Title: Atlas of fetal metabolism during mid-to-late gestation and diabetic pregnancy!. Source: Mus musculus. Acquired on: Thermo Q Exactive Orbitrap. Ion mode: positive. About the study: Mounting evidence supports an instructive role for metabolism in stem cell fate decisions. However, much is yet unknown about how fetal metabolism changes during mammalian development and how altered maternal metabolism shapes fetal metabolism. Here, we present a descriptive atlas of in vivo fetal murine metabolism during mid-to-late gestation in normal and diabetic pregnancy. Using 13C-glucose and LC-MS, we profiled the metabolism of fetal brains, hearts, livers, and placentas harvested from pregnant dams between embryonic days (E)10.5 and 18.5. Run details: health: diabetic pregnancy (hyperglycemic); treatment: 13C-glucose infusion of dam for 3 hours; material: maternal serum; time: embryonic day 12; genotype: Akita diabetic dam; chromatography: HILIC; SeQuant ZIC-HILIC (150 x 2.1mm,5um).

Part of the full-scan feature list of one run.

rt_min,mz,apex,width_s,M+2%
10.82,266.9655,2.5e4,23,-
10.82,426.1024,2.4e4,16,-
10.82,314.0332,2.3e4,16,-
10.82,233.9993,1.9e4,13,-
10.82,212.1784,1.9e4,26,-
10.82,333.0116,1.4e4,13,-
10.82,341.0021,1.3e4,13,-
10.82,238.0913,1.3e4,13,-
10.82,191.1279,1.0e4,37,-
10.82,425.9781,1.0e4,27,-
10.82,548.9818,9.2e3,30,-
10.82,476.9320,8.9e3,13,-
10.82,235.0024,8.9e3,13,-
10.82,216.0657,8.2e3,26,-
10.82,462.1446,7.2e3,100,-
10.82,198.1119,6.5e3,100,-
10.82,421.3203,6.4e3,93,-
10.82,153.0907,6.2e3,89,-
10.82,144.1379,6.2e3,72,-
10.82,135.0802,6.1e3,89,-
10.82,154.0858,5.5e3,76,-
10.82,216.1589,5.2e3,20,-
10.87,133.0777,4.6e4,23,-
10.87,212.1043,1.5e4,83,-
10.87,643.0317,1.5e4,13,-
10.87,146.1171,8.1e3,44,-
10.93,236.9973,1.8e5,51,6
10.93,213.1202,6.3e4,16,-
10.93,252.9711,3.6e4,40,-
10.93,561.1131,2.6e4,13,-
10.93,133.0904,2.5e4,20,-
10.93,133.0868,2.0e4,16,-
10.93,451.0047,1.4e4,33,-
10.98,347.1047,1.1e5,16,10
10.98,344.1836,1.1e5,20,-
10.98,265.1860,7.6e4,16,-
10.98,177.0865,5.5e4,20,-
10.98,467.0639,3.0e4,16,-
10.98,70.0656,2.7e4,13,-
10.98,357.2482,1.2e4,23,-
10.98,464.1423,8.1e3,13,-
10.98,410.9980,7.5e3,13,-
10.98,211.0739,7.2e3,16,-
10.98,253.0457,7.1e3,16,-
11.04,155.0786,4.2e5,20,2
11.04,133.1124,8.3e4,17,-
11.04,133.0791,7.7e4,13,-
11.04,133.1368,7.2e4,20,-
11.04,133.0552,6.7e4,27,-
11.04,163.1072,6.4e4,27,-
11.04,177.0605,6.2e4,17,-
11.04,133.1010,3.6e4,23,-
11.04,171.0526,2.9e4,20,-
11.04,369.0865,2.7e4,13,-
11.04,116.0837,2.6e4,20,-
11.04,253.0549,2.5e4,20,-
11.04,133.1180,2.3e4,13,-
11.04,275.0367,2.1e4,17,-
11.04,133.1039,1.9e4,20,-
11.04,116.0561,1.8e4,16,-
11.04,116.1030,1.5e4,16,-
11.04,217.0528,1.2e4,13,-
11.04,177.1229,1.1e4,30,-
11.04,185.0890,1.0e4,17,-
11.04,138.0523,9.5e3,20,-
11.04,117.0932,9.3e3,13,-
11.04,373.0132,9.0e3,13,-
11.04,115.1002,8.2e3,13,-
11.04,145.0969,8.2e3,100,-
11.04,391.0682,8.1e3,13,-
11.04,331.0321,7.7e3,13,-
11.09,448.0840,1.1e4,44,-
11.09,266.1589,6.7e3,31,-
11.09,188.1752,6.5e3,59,-
11.09,297.0184,5.7e3,13,-
11.09,127.0752,4.9e3,49,-
11.09,151.0862,4.3e3,49,-
11.15,334.9735,2.6e4,24,-
11.15,280.9610,4.2e3,39,-
11.21,258.9792,2.7e4,52,-
11.21,356.9554,1.4e4,42,-
11.21,412.9509,6.1e3,45,-
11.21,274.9529,5.7e3,32,-
11.26,189.1341,2.2e5,21,-
11.26,218.1493,1.2e4,28,-
11.26,300.2005,4.1e3,42,-
11.32,161.1500,6.0e4,18,-
11.32,161.1819,4.9e4,18,-
11.32,375.1360,3.2e4,18,-
11.32,212.0098,1.3e4,25,-
11.32,330.0717,9.3e3,106,-
11.32,207.1237,5.1e3,42,-
11.32,117.0699,4.6e3,42,-
11.32,239.1483,4.2e3,28,-
11.32,150.1203,4.1e3,32,-
11.32,298.2729,3.8e3,21,-
11.38,183.1100,2.5e5,18,-
11.38,205.0918,7.6e4,18,-
11.38,130.0861,6.8e4,21,-
11.38,372.2148,6.6e4,18,-
